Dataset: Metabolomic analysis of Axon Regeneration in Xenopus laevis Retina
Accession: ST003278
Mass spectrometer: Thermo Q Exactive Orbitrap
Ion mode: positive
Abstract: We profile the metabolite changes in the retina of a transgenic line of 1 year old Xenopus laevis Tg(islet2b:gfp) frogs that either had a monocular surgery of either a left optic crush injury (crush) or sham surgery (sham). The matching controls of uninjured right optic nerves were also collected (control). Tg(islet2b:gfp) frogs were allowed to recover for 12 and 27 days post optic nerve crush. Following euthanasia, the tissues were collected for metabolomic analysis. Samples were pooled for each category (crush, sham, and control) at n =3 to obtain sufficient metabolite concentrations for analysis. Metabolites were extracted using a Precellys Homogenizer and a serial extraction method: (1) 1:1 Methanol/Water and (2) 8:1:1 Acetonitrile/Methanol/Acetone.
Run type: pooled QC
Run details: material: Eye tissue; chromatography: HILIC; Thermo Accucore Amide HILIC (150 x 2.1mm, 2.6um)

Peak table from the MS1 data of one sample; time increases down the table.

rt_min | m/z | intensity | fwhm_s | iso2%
4.57 | 143.0811 | 1.2e5 | 8 | -
4.57 | 197.0002 | 9.9e4 | 18 | -
4.57 | 240.1432 | 8.1e4 | 70 | -
4.57 | 148.0752 | 6.7e4 | 17 | -
4.57 | 96.0446 | 6.2e4 | 30 | -
4.57 | 164.1429 | 5.9e4 | 50 | -
4.57 | 152.1276 | 5.8e4 | 47 | -
4.57 | 121.0161 | 5.2e4 | 10 | -
4.57 | 88.0509 | 4.4e4 | 18 | -
4.57 | 140.1430 | 4.2e4 | 17 | -
4.57 | 266.1952 | 3.8e4 | 31 | -
4.59 | 77.0714 | 7.9e4 | 11 | -
4.61 | 182.1031 | 5.6e4 | 11 | -
4.61 | 184.0449 | 3.8e4 | 9 | -
4.61 | 89.0978 | 3.7e4 | 15 | -
4.61 | 669.2686 | 3.6e4 | 12 | -
4.63 | 527.2944 | 3.6e5 | 6 | -
4.63 | 332.3298 | 3.4e5 | 15 | -
4.63 | 256.2989 | 3.2e5 | 6 | -
4.63 | 148.1134 | 2.5e5 | 6 | -
4.63 | 298.3093 | 2.2e5 | 7 | -
4.63 | 139.1225 | 2.0e5 | 16 | -
4.63 | 284.0979 | 1.8e5 | 12 | -
4.63 | 296.2421 | 1.7e5 | 13 | -
4.63 | 344.2265 | 1.6e5 | 6 | -
4.63 | 422.1922 | 1.3e5 | 6 | -
4.63 | 148.1327 | 1.2e5 | 15 | -
4.63 | 278.2315 | 1.2e5 | 14 | -
4.63 | 322.2205 | 9.0e4 | 12 | -
4.63 | 363.1611 | 8.6e4 | 31 | -
4.63 | 319.1352 | 7.6e4 | 9 | -
4.63 | 202.1431 | 3.4e4 | 11 | -
4.63 | 188.1275 | 3.0e4 | 12 | -
4.65 | 80.0499 | 2.9e5 | 12 | -
4.65 | 196.2053 | 2.6e5 | 21 | -
4.65 | 120.0806 | 2.1e5 | 13 | -
4.65 | 130.0972 | 1.6e5 | 21 | -
4.65 | 207.2060 | 1.6e5 | 17 | -
4.65 | 542.2858 | 1.5e5 | 6 | -
4.65 | 806.5667 | 1.3e5 | 6 | -
